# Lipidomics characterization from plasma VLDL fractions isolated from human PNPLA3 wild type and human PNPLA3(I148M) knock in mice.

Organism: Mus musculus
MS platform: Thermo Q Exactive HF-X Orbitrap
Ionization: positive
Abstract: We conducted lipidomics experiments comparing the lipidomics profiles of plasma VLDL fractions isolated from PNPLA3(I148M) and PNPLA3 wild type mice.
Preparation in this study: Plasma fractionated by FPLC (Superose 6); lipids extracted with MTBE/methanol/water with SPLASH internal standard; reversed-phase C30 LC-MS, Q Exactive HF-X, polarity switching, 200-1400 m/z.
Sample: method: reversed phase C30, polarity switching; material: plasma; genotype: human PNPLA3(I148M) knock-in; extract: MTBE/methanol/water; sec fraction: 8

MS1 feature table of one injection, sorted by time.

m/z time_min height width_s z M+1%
705.5913 10.91 3.3e5 37 - -
409.3719 10.93 1.2e5 95 - -
333.1526 10.93 1.0e5 38 - -
295.2128 10.93 9.1e4 77 - -
673.5298 10.93 8.9e4 49 - -
211.1693 10.93 8.7e4 35 - -
294.1550 10.94 1.9e5 346 - -
241.0697 10.94 1.1e5 174 - -
204.1344 10.94 1.0e5 18 - -
240.1810 10.94 8.7e4 47 - -
265.1774 10.96 9.0e4 16 - -
279.1064 10.97 1.3e5 236 - -
800.5929 10.99 1.7e5 10 - -
263.1867 10.99 9.7e4 36 - -
307.1880 11.00 9.2e4 8 - -
353.9362 11.00 9.0e4 28 - -
221.1014 11.06 9.4e4 40 - -
331.2091 11.06 9.0e4 13 - -
834.6157 11.07 8.5e4 19 - -
924.2711 11.09 1.7e5 6 1 78
218.2116 11.09 9.1e4 9 - -
432.2384 11.12 8.8e4 48 - -
319.2243 11.12 8.4e4 7 - -
356.2853 11.13 1.0e5 58 - -
378.3210 11.15 1.0e5 39 - -
353.2298 11.15 9.0e4 48 - -
211.1441 11.16 1.1e5 50 - -
307.1881 11.16 8.8e4 38 - -
282.1177 11.16 8.8e4 29 - -
671.6092 11.18 1.5e5 27 - -
271.1878 11.21 1.1e5 24 - -
424.8970 11.22 1.1e5 54 - -
278.1602 11.24 9.5e4 12 - -
319.1727 11.25 1.4e5 248 - -
306.0314 11.25 8.6e4 28 - -
240.1706 11.25 8.5e4 40 - -
369.2978 11.27 1.6e5 131 - -
254.1693 11.27 9.2e4 47 - -
215.1391 11.27 8.4e4 18 - -
546.2856 11.28 8.8e4 43 - -
432.2381 11.30 9.9e4 9 - -
321.2643 11.34 9.9e4 46 - -
266.2227 11.34 8.8e4 29 - -
271.1764 11.35 9.0e4 9 - -
405.1256 11.37 1.5e5 197 - -
277.2020 11.37 1.2e5 31 - -
313.1620 11.38 1.1e5 222 - -
340.3323 11.38 9.2e4 67 - -
520.3336 11.38 8.8e4 6 - -
204.1344 11.38 8.6e4 11 - -
487.3609 11.41 1.3e5 116 - -
270.1559 11.41 1.1e5 78 - -
610.5776 11.43 1.1e5 8 - -
760.6675 11.44 1.3e5 107 - -
339.0516 11.46 1.1e5 29 - -
216.1595 11.46 8.7e4 6 - -
226.0121 11.49 1.4e5 68 - -
256.0870 11.49 1.4e5 50 - -
280.0968 11.49 1.3e5 14 - -
293.1969 11.49 1.0e5 27 - -
540.5359 11.50 1.8e5 34 - -
577.5674 11.50 9.2e4 38 - -
345.0474 11.52 8.5e4 22 - -
551.2408 11.52 8.4e4 14 - -
335.2193 11.58 1.1e5 65 - -
204.1344 11.58 8.8e4 11 - -
281.2336 11.58 8.7e4 11 - -
211.1693 11.58 8.5e4 6 - -
221.1011 11.59 1.0e5 10 - -
343.2244 11.62 1.0e5 96 - -
225.1962 11.62 8.5e4 38 - -
297.1220 11.64 1.7e5 270 - -
328.2847 11.64 9.1e4 24 - -
455.3775 11.65 1.4e5 145 - -
228.1457 11.68 1.2e5 303 - -
249.1464 11.68 8.9e4 33 - -
295.2492 11.69 1.1e5 132 - -
306.0314 11.69 8.5e4 27 - -
353.1933 11.71 9.1e4 115 - -
353.2298 11.74 9.2e4 19 - -
280.0968 11.74 8.7e4 8 - -
211.1441 11.75 9.2e4 19 - -
235.1185 11.77 9.0e4 32 - -
508.5821 11.78 1.2e5 10 - -
323.1457 11.78 1.1e5 194 - -
335.2554 11.78 9.9e4 55 - -
317.1569 11.80 1.4e5 269 - -
338.2175 11.80 1.1e5 249 - -
429.3189 11.83 1.0e5 109 - -
227.1871 11.84 2.2e5 268 - -
457.2774 11.84 1.6e5 175 - -
268.1021 11.84 1.1e5 69 - -
343.2459 11.84 9.1e4 16 - -
695.6670 11.84 8.9e4 4 - -
264.1812 11.84 8.7e4 21 - -
226.1379 11.84 8.5e4 11 - -
271.1765 11.86 1.3e5 32 - -
321.2038 11.86 9.9e4 72 - -
265.1272 11.87 9.2e4 6 - -
674.6201 11.87 8.7e4 4 - -
